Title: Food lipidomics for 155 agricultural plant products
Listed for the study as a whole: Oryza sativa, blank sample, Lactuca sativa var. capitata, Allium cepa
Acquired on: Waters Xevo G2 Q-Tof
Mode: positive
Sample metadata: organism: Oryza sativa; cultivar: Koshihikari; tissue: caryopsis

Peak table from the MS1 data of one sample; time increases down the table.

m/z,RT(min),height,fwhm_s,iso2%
888.7436,6.58,6.8e2,3,-
928.7615,6.58,1.4e3,4,-
908.7100,6.58,1.3e3,7,-
907.8016,6.58,6.8e2,4,-
209.1188,6.58,6.0e2,11,-
909.7347,6.59,1.3e3,4,-
197.1213,6.59,6.7e2,3,-
704.6459,6.59,6.2e2,4,-
954.7917,6.59,1.7e3,1,-
195.1244,6.59,7.0e2,4,-
673.5769,6.60,1.5e3,6,-
213.1110,6.60,8.4e2,5,-
193.1412,6.60,7.7e2,5,-
187.0991,6.60,7.2e2,4,-
898.7237,6.60,6.9e2,2,-
201.1131,6.60,6.9e2,6,-
225.1470,6.60,6.8e2,1,-
891.7117,6.60,6.6e2,6,-
103.1126,6.60,1.1e3,11,-
245.1373,6.60,9.2e2,3,-
139.0490,6.60,8.7e2,6,-
190.9592,6.61,1.5e3,34,-
734.6641,6.61,1.2e3,2,-
185.1208,6.61,8.9e2,6,-
283.1542,6.61,8.0e2,2,-
420.3206,6.62,1.3e3,20,-
260.1503,6.62,8.6e2,6,-
906.7912,6.62,8.0e2,5,-
878.7027,6.62,7.2e2,5,-
246.1725,6.62,6.6e2,7,-
167.1094,6.63,7.1e2,13,-
877.7145,6.64,1.8e3,4,-
713.6680,6.64,1.2e3,4,-
930.7596,6.64,1.0e3,4,-
1026.8126,6.64,7.7e2,2,-
983.8123,6.65,7.8e2,3,-
670.6302,6.65,6.8e2,3,-
1029.7550,6.66,1.8e3,3,-
932.7815,6.66,1.5e3,6,-
832.2401,6.66,1.3e3,7,-
718.5223,6.66,6.3e2,3,-
267.1629,6.66,6.0e2,4,-
954.7860,6.67,1.3e3,5,-
878.7460,6.67,1.2e3,9,-
1029.7369,6.67,1.1e3,5,-
934.6983,6.67,1.0e3,9,-
927.7850,6.67,7.5e2,8,-
195.1275,6.67,7.2e2,4,-
111.0911,6.67,6.9e2,6,-
690.5095,6.68,7.4e2,5,-
139.0450,6.68,6.4e2,3,-
906.7620,6.69,1.0e3,8,-
413.2622,6.69,7.3e2,3,-
102.0926,6.69,6.3e2,7,-
269.2474,6.70,9.3e2,3,-
165.0929,6.70,8.1e2,3,-
907.7789,6.70,8.1e2,11,-
239.1652,6.70,6.5e2,3,-
887.7370,6.71,1.6e3,4,-
130.1593,6.71,8.6e2,3,-
846.7281,6.71,7.6e2,4,-
114.0938,6.71,6.8e2,2,-
837.7262,6.71,6.6e2,5,-
129.1019,6.72,1.5e3,8,-
141.0935,6.72,7.8e2,2,-
205.0881,6.72,7.4e2,7,-
255.1600,6.73,8.4e2,14,-
185.1166,6.73,6.3e2,6,-
630.6114,6.73,6.2e2,2,-
211.1317,6.74,1.0e3,2,-
420.3230,6.74,1.3e3,4,-
858.7147,6.74,1.2e3,2,-
413.2708,6.74,8.0e2,4,-
450.3394,6.74,6.0e2,8,-
906.7830,6.75,9.4e2,3,-
450.3507,6.75,6.1e2,3,-
772.2623,6.75,1.0e3,2,-
909.6998,6.75,6.6e2,2,-
288.1817,6.75,6.5e2,11,-
773.2700,6.75,1.0e3,3,-
449.3393,6.75,8.6e2,4,-
123.0811,6.75,7.2e2,6,-
864.7320,6.75,7.1e2,2,-
183.1031,6.76,1.6e3,4,-
889.7653,6.76,1.6e3,6,-
932.7864,6.76,1.5e3,11,-
229.1450,6.76,9.7e2,5,-
195.1233,6.76,7.9e2,2,-
309.2265,6.76,6.8e2,5,-
863.6818,6.76,6.3e2,3,-
862.7575,6.76,1.4e3,3,-
846.7169,6.76,1.1e3,5,-
128.1056,6.76,6.2e2,2,-
237.1523,6.76,6.0e2,3,-
726.6348,6.76,6.0e2,8,-
774.2689,6.77,1.3e3,2,-
724.6461,6.77,9.9e2,1,-
139.0496,6.77,7.3e2,3,-
890.7853,6.77,7.1e2,1,-
185.1158,6.77,6.1e2,8,-
772.2756,6.77,1.6e3,4,-
906.7718,6.77,8.2e2,8,-
615.5508,6.77,7.2e2,1,-
652.6691,6.77,7.0e2,3,-
211.0951,6.77,6.0e2,15,-
863.7517,6.78,1.2e3,10,-
864.7603,6.78,1.1e3,2,-
371.3141,6.78,8.8e2,2,-
244.1583,6.78,6.2e2,4,-
251.1837,6.78,1.4e3,3,-
207.1621,6.78,1.1e3,2,-
151.0971,6.78,9.8e2,2,-
201.1155,6.78,7.8e2,2,-
879.7385,6.78,7.0e2,3,-
170.1278,6.79,1.8e3,2,-
129.1039,6.79,1.5e3,27,-
714.5023,6.79,6.6e2,1,-
269.1403,6.79,6.4e2,4,-
905.7584,6.79,1.3e3,6,-
115.0765,6.79,7.1e2,2,-
911.7439,6.79,8.6e2,3,-
934.8043,6.79,7.9e2,6,-
393.2819,6.79,6.8e2,2,-
193.1461,6.80,9.5e2,13,-
919.7447,6.80,1.4e3,2,-
169.0908,6.80,1.3e3,2,-
103.1135,6.80,9.7e2,6,-
936.7214,6.80,8.0e2,2,-
260.1455,6.80,7.7e2,1,-
931.7960,6.80,7.4e2,2,-
444.3978,6.80,6.3e2,3,-
449.3440,6.80,6.1e2,7,-
420.3181,6.81,1.4e3,3,-
139.0486,6.81,9.1e2,1,-
171.1031,6.81,7.4e2,7,-
151.1004,6.81,1.4e3,2,-
171.1520,6.81,1.4e3,5,-
884.7241,6.82,1.3e3,9,-
213.1154,6.82,7.7e2,1,-
399.3470,6.82,1.3e3,10,-
680.6273,6.82,9.6e2,3,-
652.6533,6.82,7.8e2,2,-
690.5050,6.82,7.4e2,7,-
209.1138,6.82,6.7e2,1,-
311.2966,6.82,6.5e2,2,-
139.0418,6.83,8.3e2,4,-
253.1462,6.83,6.6e2,6,-
413.2649,6.83,6.3e2,5,-
908.7936,6.83,9.3e2,11,-
444.4112,6.83,6.5e2,6,-
734.6414,6.83,5.9e2,4,-
137.0990,6.85,6.3e2,8,-
251.1886,6.86,1.6e3,11,-
719.6683,6.86,1.1e3,4,-
933.7787,6.86,9.1e2,5,-
153.0930,6.86,5.9e2,14,-
865.6901,6.88,1.7e3,4,-
213.1507,6.88,9.9e2,10,-
884.7364,6.88,9.3e2,13,-
229.1475,6.88,7.7e2,12,-
399.3541,6.88,7.4e2,6,-
237.1695,6.88,7.2e2,7,-
157.0833,6.88,6.5e2,4,-
822.7456,6.88,6.2e2,8,-
198.1560,6.88,6.1e2,4,-
902.7946,6.89,1.4e3,5,-
155.1084,6.89,1.2e3,7,-
951.7559,6.89,8.6e2,7,-
822.7328,6.89,7.3e2,8,-
902.7731,6.90,1.4e3,6,-
420.3228,6.90,1.3e3,8,-
936.8196,6.90,7.5e2,6,-
139.0476,6.90,6.2e2,6,-
958.8018,6.92,1.2e3,7,-
724.6250,6.92,8.0e2,7,-
714.5012,6.95,7.4e2,10,-
913.7499,6.95,6.0e2,7,-
928.7977,6.96,1.3e3,7,-
942.8042,6.96,9.7e2,6,-
134.1198,6.96,7.8e2,7,-
171.1016,6.96,6.4e2,9,-
1026.8309,6.96,6.2e2,7,-
880.7320,6.98,1.1e3,7,-
880.7689,6.98,9.3e2,7,-
129.0962,6.98,7.1e2,8,-
260.1514,6.98,6.7e2,13,-
213.1139,6.99,7.5e2,7,-
517.2935,6.99,6.9e2,2,-
188.9611,7.00,1.2e3,12,-
930.8006,7.00,8.2e2,4,-
901.7468,7.01,7.6e2,4,-
139.0511,7.02,8.0e2,6,-
251.1779,7.03,1.3e3,3,-
371.3197,7.03,1.0e3,7,-
245.1407,7.03,8.4e2,7,-
891.6960,7.03,6.4e2,7,-
708.6535,7.04,6.1e2,6,-
119.0901,7.05,7.0e2,2,-
861.7365,7.06,1.7e3,12,-
736.6478,7.06,1.1e3,4,-
197.1122,7.06,9.9e2,3,-
896.7375,7.06,6.2e2,12,-
205.0835,7.06,6.2e2,4,-
227.1281,7.06,1.7e3,6,-
674.5866,7.06,1.1e3,1,-
918.8061,7.06,1.0e3,2,-
167.1064,7.06,6.4e2,10,-
169.0884,7.07,1.3e3,4,-
449.3348,7.07,8.4e2,4,-
338.3446,7.07,7.0e2,5,-
895.7585,7.07,6.9e2,11,-
866.7566,7.07,7.3e2,2,-
155.1110,7.07,6.6e2,2,-
188.9584,7.08,1.6e3,6,-
171.1507,7.08,1.4e3,3,-
958.8189,7.08,9.9e2,2,-
269.1374,7.08,6.1e2,5,-
713.5734,7.08,6.1e2,4,-
371.3136,7.08,1.1e3,2,-
262.1638,7.08,7.0e2,12,-
393.2963,7.08,6.4e2,4,-
137.0983,7.08,5.9e2,3,-
673.5969,7.09,1.8e3,5,-
399.3472,7.09,1.3e3,20,-
260.1474,7.09,9.3e2,3,-
253.1352,7.09,7.3e2,6,-
155.1055,7.09,6.7e2,5,-
919.7949,7.09,6.2e2,3,-
697.6667,7.09,6.0e2,2,-
114.0912,7.09,7.7e2,2,-
696.6434,7.10,1.7e3,6,-
726.6459,7.10,1.2e3,5,-
829.7139,7.10,1.1e3,3,-
937.7354,7.10,1.0e3,8,-
927.7635,7.10,9.6e2,2,-
908.2585,7.10,9.3e2,6,-
151.1027,7.10,8.9e2,5,-
255.1587,7.10,7.3e2,10,-
696.6741,7.10,6.5e2,6,-
193.1456,7.10,1.4e3,4,-
921.7535,7.10,1.4e3,8,-
905.7888,7.10,1.2e3,9,-
908.2465,7.10,1.2e3,8,-
185.1190,7.10,1.0e3,12,-
660.6329,7.10,9.8e2,4,-
157.0869,7.10,8.0e2,6,-
187.1008,7.10,5.9e2,11,-
195.1240,7.12,9.1e2,17,-
393.2847,7.12,7.6e2,5,-
928.7845,7.13,1.1e3,4,-
907.2687,7.13,8.6e2,7,-
701.6048,7.13,6.9e2,8,-
855.7570,7.15,1.5e3,10,-
814.6712,7.15,1.3e3,6,-
901.5222,7.15,7.8e2,5,-
897.7591,7.17,7.2e2,7,-
891.6821,7.17,7.0e2,8,-
931.8123,7.20,1.7e3,10,-
940.7870,7.20,1.1e3,7,-
260.1531,7.20,7.0e2,20,-
427.3734,7.24,1.5e3,11,-
846.2851,7.24,1.4e3,5,-
190.9589,7.24,1.3e3,34,-
955.7867,7.24,1.1e3,9,-
904.7888,7.24,8.0e2,10,-
201.1149,7.24,7.5e2,12,-
788.6786,7.26,1.7e3,6,-
881.7510,7.26,1.6e3,8,-
836.7278,7.26,1.2e3,4,-
205.0824,7.26,8.9e2,9,-
919.7160,7.26,6.6e2,13,-
690.4988,7.26,6.2e2,4,-
251.1851,7.27,1.7e3,27,-
937.7170,7.27,1.6e3,6,-
878.7366,7.27,8.1e2,6,-
716.5037,7.27,7.3e2,7,-
269.1750,7.27,6.9e2,12,-
271.1509,7.27,6.6e2,10,-
171.1029,7.27,6.2e2,15,-
958.8173,7.29,1.9e3,5,-
893.7050,7.30,7.4e2,4,-
727.6229,7.31,1.5e3,8,-
195.1341,7.31,6.2e2,9,-
227.1291,7.32,1.5e3,8,-
205.0871,7.32,8.0e2,20,-
123.0809,7.32,8.9e2,4,-
188.9613,7.34,1.3e3,13,-
959.8510,7.34,9.5e2,7,-
413.2653,7.34,7.4e2,18,-
834.5828,7.34,6.4e2,4,-
853.6870,7.35,1.8e3,6,-
854.6664,7.35,1.7e3,5,-
894.7982,7.35,1.5e3,5,-
901.5230,7.35,1.5e3,6,-
944.8298,7.35,1.3e3,6,-
193.1505,7.35,6.0e2,8,-
957.7932,7.36,1.3e3,3,-
943.8055,7.36,1.2e3,7,-
151.0965,7.36,1.1e3,4,-
796.6384,7.36,8.8e2,4,-
942.7792,7.36,7.5e2,5,-
190.9619,7.37,1.7e3,6,-
903.5206,7.37,1.5e3,5,-
817.6040,7.37,1.4e3,4,-
855.6856,7.37,7.4e2,6,-
840.6625,7.37,6.9e2,3,-
934.8186,7.38,1.3e3,9,-
750.6348,7.38,6.7e2,8,-
226.1843,7.38,6.0e2,5,-
903.7582,7.38,5.9e2,9,-
267.1547,7.40,1.0e3,17,-
943.8220,7.40,5.9e2,7,-
944.8099,7.42,1.8e3,9,-
155.1115,7.42,9.3e2,7,-
928.7928,7.44,1.4e3,10,-
923.7595,7.44,1.3e3,9,-
227.1259,7.44,1.1e3,10,-
371.3183,7.44,9.0e2,15,-
675.6045,7.44,8.3e2,8,-
715.6007,7.44,6.4e2,9,-
871.7348,7.44,6.4e2,7,-
395.3686,7.45,1.4e3,9,-
923.7753,7.45,8.5e2,10,-
1004.8470,7.45,8.4e2,6,-
141.0933,7.45,7.6e2,7,-
903.7723,7.47,1.4e3,6,-
959.8057,7.47,9.7e2,4,-
397.3814,7.48,1.1e3,6,-
155.1050,7.48,8.3e2,3,-
269.1405,7.48,6.0e2,15,-
942.8094,7.49,1.6e3,17,-
193.1448,7.49,1.4e3,10,-
103.1130,7.49,1.0e3,29,-
676.6032,7.49,6.5e2,6,-
444.3909,7.51,9.1e2,4,-
865.7501,7.52,1.5e3,6,-
151.0935,7.52,1.4e3,5,-
897.7658,7.52,1.0e3,15,-
449.3343,7.52,8.1e2,9,-
185.1234,7.52,8.1e2,8,-
936.7103,7.54,1.7e3,10,14
251.1911,7.54,1.4e3,5,-
725.6586,7.54,1.2e3,3,-
1030.8474,7.54,8.1e2,9,-
985.7966,7.54,7.9e2,5,-
914.6562,7.54,6.8e2,7,-
169.0882,7.55,1.5e3,28,-
213.1158,7.55,1.1e3,8,-
982.2549,7.55,1.0e3,5,-
421.3235,7.55,6.3e2,6,-
981.2752,7.56,1.6e3,6,87
698.6584,7.56,1.2e3,6,-
225.1089,7.56,9.6e2,3,-
792.6999,7.56,6.8e2,11,-
897.7308,7.57,1.2e3,3,-
201.1127,7.57,9.6e2,3,-
171.1018,7.57,7.1e2,5,-
237.1694,7.57,6.7e2,14,-
436.3371,7.57,6.5e2,6,-
309.2205,7.58,1.1e3,2,-
101.0612,7.58,7.3e2,2,-
865.7956,7.58,7.1e2,5,-
716.5225,7.58,6.8e2,2,-
427.3761,7.59,1.8e3,10,-
795.6526,7.59,7.6e2,4,-
730.6444,7.59,6.3e2,4,-
960.8186,7.59,6.2e2,3,-
866.7240,7.60,1.3e3,5,-
171.1478,7.60,9.8e2,14,-
906.7996,7.60,8.0e2,2,-
255.1585,7.60,6.6e2,4,-
211.1335,7.60,1.1e3,41,-
205.0872,7.60,1.1e3,10,-
923.7146,7.60,9.9e2,2,-
267.1448,7.60,8.5e2,2,-
420.3168,7.61,1.8e3,8,-
894.8040,7.61,1.3e3,3,-
678.5787,7.61,9.0e2,3,-
444.3994,7.61,8.4e2,4,-
933.7984,7.61,7.9e2,4,-
752.6723,7.61,7.3e2,7,-
940.7871,7.61,7.0e2,5,-
227.1309,7.62,1.7e3,34,-
171.1347,7.62,7.6e2,4,-
616.5574,7.62,6.8e2,3,-
209.1178,7.62,6.4e2,19,-
911.6955,7.63,1.5e3,11,-
896.7295,7.63,1.3e3,3,-
399.3420,7.63,1.2e3,6,-
420.3227,7.63,1.1e3,10,-
229.1489,7.63,7.2e2,6,-
945.8285,7.64,7.1e2,2,-
920.7375,7.65,1.5e3,6,-
190.9595,7.65,1.4e3,29,-
449.3434,7.65,9.2e2,14,-
413.2661,7.65,6.1e2,14,-
905.7852,7.66,1.6e3,6,-
920.3109,7.66,7.9e2,5,-
691.6123,7.66,7.0e2,6,-
870.7314,7.66,6.7e2,7,-
